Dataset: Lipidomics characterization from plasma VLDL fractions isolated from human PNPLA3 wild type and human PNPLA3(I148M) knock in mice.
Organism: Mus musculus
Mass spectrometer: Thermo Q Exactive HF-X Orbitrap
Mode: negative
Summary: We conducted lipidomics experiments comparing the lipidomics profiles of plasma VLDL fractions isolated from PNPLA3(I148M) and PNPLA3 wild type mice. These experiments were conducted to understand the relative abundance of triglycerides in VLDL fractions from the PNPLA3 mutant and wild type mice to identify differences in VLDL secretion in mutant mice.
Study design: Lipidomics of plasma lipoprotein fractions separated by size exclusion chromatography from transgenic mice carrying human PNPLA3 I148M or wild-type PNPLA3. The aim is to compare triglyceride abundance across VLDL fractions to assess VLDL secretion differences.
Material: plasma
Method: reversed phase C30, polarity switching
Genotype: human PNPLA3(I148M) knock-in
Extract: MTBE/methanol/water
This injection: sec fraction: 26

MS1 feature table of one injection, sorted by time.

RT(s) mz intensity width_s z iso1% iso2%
1522 272.1371 2.2e5 8 - - -
1522 295.0162 2.1e5 6 - - -
1522 347.1689 2.1e5 8 - - -
1522 332.9223 1.7e5 5 - - -
1522 264.9346 1.7e5 7 - - -
1522 355.1740 1.6e5 6 - - -
1522 328.9041 1.6e5 7 - - -
1522 344.1191 1.6e5 7 - - -
1522 498.9166 1.4e5 5 - - -
1522 373.1846 1.4e5 5 - - -
1522 429.1725 1.3e5 10 - - -
1522 339.1793 1.3e5 5 - - -
1522 363.0041 1.3e5 6 - - -
1522 427.2063 1.3e5 5 - - -
1522 443.2016 1.2e5 6 - - -
1522 370.1849 1.1e5 4 - - -
1522 582.8815 1.0e5 4 - - -
1522 300.1316 9.5e4 8 - - -
1522 323.1477 8.8e4 7 - - -
1522 413.1412 8.8e4 9 - - -
1522 435.8946 8.4e4 9 - - -
1522 467.9482 8.3e4 13 - - -
1522 244.1067 8.1e4 22 - - -
1522 315.1790 7.3e4 5 - - -
1522 270.1211 7.3e4 7 - - -
1523 430.9285 2.4e5 5 - - -
1523 296.1355 2.2e5 5 - - -
1523 390.8709 2.0e5 11 1 34 -
1523 439.8890 1.9e5 9 - - -
1523 386.1793 1.8e5 7 - - -
1523 369.1534 1.8e5 6 - - -
1523 457.2173 1.8e5 5 - - -
1523 327.1428 1.7e5 8 - - -
1523 373.1475 1.5e5 8 - - -
1523 325.1636 1.4e5 5 - - -
1523 273.0847 1.4e5 9 - - -
1523 514.8936 1.3e5 6 - - -
1523 379.1506 1.3e5 8 - - -
1523 387.1642 1.3e5 5 - - -
1523 441.2221 1.2e5 4 - - -
1523 385.1847 1.2e5 8 - - -
1523 259.1050 1.2e5 11 - - -
1523 439.2066 1.2e5 4 - - -
1523 487.2281 1.1e5 4 - - -
1523 396.8914 1.1e5 7 - - -
1523 411.2114 1.0e5 4 - - -
1523 364.9387 9.9e4 4 - - -
1523 415.2068 9.6e4 4 - - -
1523 318.1421 9.5e4 8 - - -
1523 412.8528 9.5e4 5 - - -
1523 400.1957 9.0e4 4 - - -
1523 485.2121 8.3e4 4 - - -
1523 245.0892 8.2e4 13 - - -
1523 235.0846 8.1e4 5 - - -
1523 383.1686 7.8e4 9 - - -
1523 368.1690 7.7e4 4 - - -
1523 412.1952 7.1e4 5 - - -
1523 361.1849 7.1e4 6 - - -
1523 227.9003 7.1e4 7 - - -
1524 341.1584 2.1e5 8 - - -
1524 260.9163 1.8e5 7 - - -
1524 475.8092 1.5e5 8 - - -
1524 200.9192 1.5e5 13 - - -
1524 276.9735 1.2e5 6 - - -
1524 455.2020 1.1e5 4 - - -
1524 471.2324 9.8e4 4 - - -
1524 493.8197 8.9e4 3 - - -
1524 398.1794 8.5e4 7 - - -
1525 288.9366 2.3e5 8 - - -
1525 249.0062 2.2e5 15 - - -
1525 272.9594 1.3e5 8 - - -
1525 357.1157 1.1e5 13 - - -
1525 261.9141 1.1e5 6 - - -
1525 262.9122 8.2e4 9 - - -
1526 346.8726 2.2e5 7 - - -
1526 248.9447 2.0e5 16 - - -
1526 348.8701 1.3e5 4 - - -
1526 285.9090 1.1e5 7 - - -
1527 301.8890 1.3e5 13 - - -
1527 303.8870 1.1e5 15 - - -
1527 239.9029 6.5e4 4 - - -
1527 259.9361 1.9e5 13 - - -
1527 248.9973 1.5e5 23 - - -
1527 557.8342 1.3e5 7 - - -
1527 288.1403 9.9e4 11 - - -
1528 248.9378 1.6e5 11 - - -
1530 249.0024 1.4e5 36 - - -
1531 212.9106 2.0e5 12 - - -
1531 219.8784 1.5e5 7 - - -
1531 307.9374 1.2e5 6 - - -
1531 209.9266 1.2e5 9 - - -
1531 220.8775 1.1e5 15 - - -
1531 216.8795 9.8e4 14 - - -
1535 232.9313 3.1e5 4 - - -
1535 390.8709 2.9e5 4 - - -
1535 222.8781 1.5e5 13 - - -
1535 285.9092 1.4e5 6 - - -
1535 239.9029 1.0e5 4 - - -
1540 249.0414 1.7e5 7 - - -
1544 233.1256 1.3e5 21 - - -
